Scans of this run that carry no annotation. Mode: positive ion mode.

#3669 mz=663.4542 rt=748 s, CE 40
663.450 16
607.391 57
551.327 67
495.264 56
439.202 69
383.140 64
327.078 100
280.157 5
251.047 13
233.036 5
144.066 4
107.046 4
91.055 5
57.071 44

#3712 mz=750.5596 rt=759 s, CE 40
88.113 100

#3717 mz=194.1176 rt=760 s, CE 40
194.117 100
176.106 5
152.071 6
149.060 4
148.111 3
135.044 90
133.065 5
107.049 17
105.070 4
58.066 27

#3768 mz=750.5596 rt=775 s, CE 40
88.113 100

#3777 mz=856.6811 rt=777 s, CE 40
797.507 58
334.933 33
284.043 27
235.206 29
197.081 100
167.983 26
123.140 25
119.086 29
109.101 33
95.086 77
93.070 36
92.957 28
86.097 49
81.071 36

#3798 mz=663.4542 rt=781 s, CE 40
663.454 18
607.391 53
551.328 70
495.264 54
439.202 76
383.140 74
327.077 100
251.047 20
233.037 4
147.117 7
91.055 7
88.113 4
57.071 41
55.055 5

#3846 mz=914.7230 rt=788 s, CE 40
88.113 100

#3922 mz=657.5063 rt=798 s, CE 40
657.500 100
501.673 18
487.059 18
261.277 18
123.117 19
102.128 20
99.092 17
88.113 32
81.071 30
79.879 17
67.055 20
60.082 19
59.061 34

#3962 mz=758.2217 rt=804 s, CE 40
429.087 25
415.035 18
359.028 31
355.069 21
344.976 23
299.061 100
281.050 33
239.094 20
225.042 33
184.073 28
167.055 33
149.045 44
91.058 77
73.047 80

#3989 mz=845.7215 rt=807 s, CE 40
264.268 4
184.073 100
125.000 19
98.985 4
86.097 25
71.074 3
60.082 5

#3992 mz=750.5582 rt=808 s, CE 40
184.073 4
88.113 100

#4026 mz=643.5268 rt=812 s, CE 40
643.526 100
615.205 2
543.583 2
430.373 2
381.878 2
123.117 2
102.128 2
88.112 5
84.081 3
81.070 3
59.061 2
57.071 5

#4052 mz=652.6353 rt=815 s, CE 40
88.113 54
59.061 100

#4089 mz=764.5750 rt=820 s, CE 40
102.128 100
60.082 9

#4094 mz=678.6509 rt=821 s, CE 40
88.112 4
59.061 100

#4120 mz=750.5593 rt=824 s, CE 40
88.113 100

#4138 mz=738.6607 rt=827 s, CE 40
102.128 100
85.102 28
57.071 5

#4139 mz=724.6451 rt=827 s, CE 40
88.113 100
88.076 2
71.086 6
60.082 4

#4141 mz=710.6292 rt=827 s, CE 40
102.128 2
74.097 100
57.071 10

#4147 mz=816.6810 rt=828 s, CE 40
265.272 3
264.268 3
185.077 6
184.073 100
125.000 22
98.985 4
86.097 28
71.074 3
60.082 5

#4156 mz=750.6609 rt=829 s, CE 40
88.113 100

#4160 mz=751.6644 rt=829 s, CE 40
89.116 12
88.113 100

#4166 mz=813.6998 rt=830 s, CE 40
633.636 4
184.073 100
125.000 19
98.985 4
86.097 28
71.074 3
60.082 5

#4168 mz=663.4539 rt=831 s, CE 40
663.453 12
607.391 59
551.328 71
495.264 57
439.202 71
383.140 76
327.077 100
251.046 17
233.036 5
153.070 2
147.117 6
105.070 2
91.055 6
57.071 40

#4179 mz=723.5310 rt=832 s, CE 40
61.085 8
60.082 100
59.061 3

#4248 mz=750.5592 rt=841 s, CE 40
88.113 100

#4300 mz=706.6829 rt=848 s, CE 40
59.061 100

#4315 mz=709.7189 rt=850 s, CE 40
604.601 3
264.268 9
88.113 100

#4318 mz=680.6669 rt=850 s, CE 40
88.113 17
59.061 100

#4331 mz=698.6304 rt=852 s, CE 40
60.082 100
59.061 3

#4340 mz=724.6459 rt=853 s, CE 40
60.082 100
59.061 5

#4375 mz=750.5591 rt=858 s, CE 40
88.113 63
60.082 100
59.061 13

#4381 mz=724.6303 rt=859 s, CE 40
60.082 100
59.061 7

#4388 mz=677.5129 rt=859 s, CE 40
672.558 35
505.653 35
438.756 34
335.242 37
202.106 43
192.968 35
89.116 47
88.112 100
84.082 37
81.070 37
59.061 45
59.010 30
51.970 26

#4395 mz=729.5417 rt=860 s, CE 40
729.540 100
460.482 41
94.963 39
79.055 37
59.061 53

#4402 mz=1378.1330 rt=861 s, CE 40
917.029 21
742.537 20
714.575 81
713.566 100
688.548 28
687.553 26
360.713 18
100.002 16

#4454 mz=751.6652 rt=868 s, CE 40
89.116 13
88.113 100
60.082 12

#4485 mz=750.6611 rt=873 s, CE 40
88.113 100
60.082 2

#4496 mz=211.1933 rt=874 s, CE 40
151.111 4
88.113 100
69.071 2

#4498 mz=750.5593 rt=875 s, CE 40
88.113 100

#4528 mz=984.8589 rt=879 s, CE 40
116.107 3
102.128 5
89.116 2
88.113 100

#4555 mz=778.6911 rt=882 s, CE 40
116.143 6
60.082 100
59.061 4

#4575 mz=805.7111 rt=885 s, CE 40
184.073 10
125.000 2
86.097 2
61.085 8
60.082 100
59.061 3

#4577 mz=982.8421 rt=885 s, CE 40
88.113 100

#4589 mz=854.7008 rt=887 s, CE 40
60.082 100

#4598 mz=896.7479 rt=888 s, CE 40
102.128 100
85.102 31

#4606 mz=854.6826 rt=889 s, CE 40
60.082 100

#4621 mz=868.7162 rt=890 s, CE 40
95.086 2
88.113 2
81.070 3
74.097 100
67.055 2

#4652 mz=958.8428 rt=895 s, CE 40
88.113 100

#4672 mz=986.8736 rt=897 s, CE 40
102.128 3
88.113 100

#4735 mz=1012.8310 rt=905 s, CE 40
88.113 100

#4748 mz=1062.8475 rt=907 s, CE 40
88.113 100

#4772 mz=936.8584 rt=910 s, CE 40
89.116 2
88.113 100
71.086 2

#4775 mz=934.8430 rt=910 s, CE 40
95.086 2
88.113 100
81.070 3
67.055 3

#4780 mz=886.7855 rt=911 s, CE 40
88.113 100
71.086 2

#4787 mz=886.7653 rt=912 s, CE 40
88.113 100
71.086 2

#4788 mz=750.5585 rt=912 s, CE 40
88.113 100

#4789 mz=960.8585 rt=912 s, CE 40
88.113 100

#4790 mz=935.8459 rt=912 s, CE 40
95.086 2
89.116 9
88.113 100
84.081 3
81.070 3

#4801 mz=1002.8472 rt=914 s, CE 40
102.128 100
88.113 3
85.102 18

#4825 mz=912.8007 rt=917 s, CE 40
601.518 4
88.113 100

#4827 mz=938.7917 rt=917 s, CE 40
88.113 100

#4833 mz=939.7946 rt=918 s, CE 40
89.116 9
88.113 100

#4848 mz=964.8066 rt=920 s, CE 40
88.113 100

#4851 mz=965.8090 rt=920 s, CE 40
89.116 9
88.113 100

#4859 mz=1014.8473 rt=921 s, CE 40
88.113 100

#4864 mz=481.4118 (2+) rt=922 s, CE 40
679.556 5
540.425 11
481.411 100
353.292 4
341.325 5
340.320 46
284.267 4
283.262 56
123.117 26
102.092 38
95.086 8
84.081 13
81.070 24
67.055 4

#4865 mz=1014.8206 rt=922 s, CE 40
88.113 100

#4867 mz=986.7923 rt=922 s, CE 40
88.113 100

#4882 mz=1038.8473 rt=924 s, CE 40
88.113 100

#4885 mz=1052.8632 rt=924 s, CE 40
102.128 100
88.112 2
85.102 20
74.097 6

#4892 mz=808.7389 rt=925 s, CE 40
60.082 100
59.061 7

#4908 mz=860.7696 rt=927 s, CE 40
60.082 100

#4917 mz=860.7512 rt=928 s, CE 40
60.082 100

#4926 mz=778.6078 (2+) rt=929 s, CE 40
1106.776 7
778.605 100
467.857 7
453.842 7
369.355 9
368.351 43
341.324 9
340.320 43
312.297 7
311.294 37
283.262 42
202.107 38
145.049 21
123.117 25

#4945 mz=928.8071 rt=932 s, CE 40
102.128 100
85.102 16
74.097 6

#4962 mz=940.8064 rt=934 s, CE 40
88.113 100

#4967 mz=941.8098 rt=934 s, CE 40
89.116 8
88.113 100

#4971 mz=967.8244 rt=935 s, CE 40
89.116 9
88.113 100

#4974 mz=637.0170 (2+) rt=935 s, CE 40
851.633 6
823.602 7
637.017 100
368.351 24
340.320 25
311.294 21
284.185 3
283.262 23
202.107 14
145.049 7
128.107 3
123.117 16
102.092 36
95.086 4

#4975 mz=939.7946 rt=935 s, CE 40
656.793 4
598.169 5
552.624 5
320.889 3
262.250 5
89.116 8
88.113 100
81.071 4

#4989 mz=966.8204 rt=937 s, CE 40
88.113 100

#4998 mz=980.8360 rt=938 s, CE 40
102.128 100
85.102 15
74.097 2

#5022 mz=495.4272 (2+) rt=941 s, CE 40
568.455 6
540.424 6
495.427 100
368.351 21
340.320 23
311.294 25
283.262 27
128.107 2
123.117 22
102.092 32
95.086 7
84.081 13
81.070 21
71.086 4

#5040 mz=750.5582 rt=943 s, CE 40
88.113 100

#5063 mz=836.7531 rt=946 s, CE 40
60.082 100
59.061 20

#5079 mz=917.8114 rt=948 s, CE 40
89.116 9
88.113 100

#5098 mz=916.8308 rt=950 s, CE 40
88.113 100

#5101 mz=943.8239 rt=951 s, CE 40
89.116 9
88.113 100

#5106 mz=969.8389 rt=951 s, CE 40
89.116 9
88.113 100

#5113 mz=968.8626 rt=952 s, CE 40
88.113 100

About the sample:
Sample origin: Mus musculus
MS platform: Thermo Q Exactive Plus Orbitrap
Sample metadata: material: heart; time: 2 weeks post-surgery; method: positive ion mode, reversed phase C18; treatment: sham surgery (control); genotype: Fgf21 floxed control (wild type); surgery: Sham
Data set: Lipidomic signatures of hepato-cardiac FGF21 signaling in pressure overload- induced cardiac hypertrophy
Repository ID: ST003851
